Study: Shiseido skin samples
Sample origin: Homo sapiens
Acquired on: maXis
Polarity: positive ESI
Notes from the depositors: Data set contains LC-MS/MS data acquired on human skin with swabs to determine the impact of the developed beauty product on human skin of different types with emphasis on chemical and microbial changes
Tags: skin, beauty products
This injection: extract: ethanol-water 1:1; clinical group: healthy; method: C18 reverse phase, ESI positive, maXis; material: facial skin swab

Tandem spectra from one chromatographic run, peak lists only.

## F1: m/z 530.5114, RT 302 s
89.0613=25
103.0755=68
117.0903=61
118.0941=24
133.0833=95
145.0866=29
147.1022=100
168.1061=23
177.1112=82
191.1261=30
199.0907=20
221.1393=36
247.0813=25
507.4944=23

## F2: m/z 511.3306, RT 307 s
103.0762=87
117.0926=96
131.1047=23
133.0883=86
147.1033=100
148.1097=24
161.1201=33
177.1099=32
202.1142=23
253.1529=28
297.1735=29
498.5258=30
507.4997=74
509.3043=30

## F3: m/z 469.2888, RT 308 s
89.0598=7
103.0749=26
117.0941=8
118.0920=7
147.1027=11
161.1171=11
165.1019=6
254.1584=7
260.1619=9
342.8381=6
376.9225=7
466.2753=11
466.7680=9
469.2859=100

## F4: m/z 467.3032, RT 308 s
101.0612=28
103.0751=100
117.0915=97
131.1065=66
133.0877=33
147.1002=70
161.1170=48
177.1139=55
199.0908=25
213.1079=28
240.1294=28
261.1288=22
263.0831=22
428.8590=28

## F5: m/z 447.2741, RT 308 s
89.0589=21
117.0904=13
131.1125=8
179.1257=8
211.1054=8
222.1441=9
260.1732=10
350.8430=8
351.1907=8
401.2377=13
420.0406=9
429.2757=7
435.2572=8
447.2745=100

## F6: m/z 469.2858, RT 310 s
117.0942=19
131.0020=10
209.1273=12
222.0673=11
238.1476=9
269.1517=11
316.8036=9
362.8666=9
380.1718=11
392.8127=9
419.2376=15
466.8083=13
467.2738=9
469.2880=100

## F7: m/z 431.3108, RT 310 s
103.0761=9
111.0769=10
119.0843=15
133.0638=15
205.1395=10
254.2480=100
254.3203=9
255.2546=12
298.2811=11
299.2758=10
300.1146=8
377.3324=10
415.2179=18
431.3130=58

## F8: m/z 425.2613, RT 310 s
103.0778=17
129.0905=17
143.0936=25
165.1056=19
195.0338=13
217.0717=15
269.9240=18
279.1474=24
300.0500=20
313.1306=13
314.8434=17
359.8758=15
405.3521=17
425.2596=100

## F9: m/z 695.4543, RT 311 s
89.0601=3
103.0713=2
131.0738=4
133.0881=4
147.0987=2
177.1129=4
203.1334=2
283.1706=3
399.3914=2
422.7507=2
437.1985=6
691.7365=2
693.5117=3
695.4568=100

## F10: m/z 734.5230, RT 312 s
103.0717=50
117.0919=49
133.0888=40
147.1013=28
191.1282=22
215.1299=23
415.2502=27
437.2023=33
438.1980=23
461.0325=19
559.1348=24
594.3591=22
701.1904=19
734.5274=100

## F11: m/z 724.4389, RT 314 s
103.0739=13
117.0912=18
131.0717=10
133.0840=24
159.1038=13
161.1190=13
177.1178=15
221.1391=13
268.2684=12
288.2558=14
344.2103=10
393.3090=28
437.1926=100
438.1962=30

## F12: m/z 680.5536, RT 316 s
102.0690=20
103.0778=55
117.0913=48
133.0868=31
147.1021=69
177.1176=19
205.1448=24
237.1519=15
283.2093=16
393.3123=100
394.3139=31
395.7832=15
583.7142=15
649.3849=15
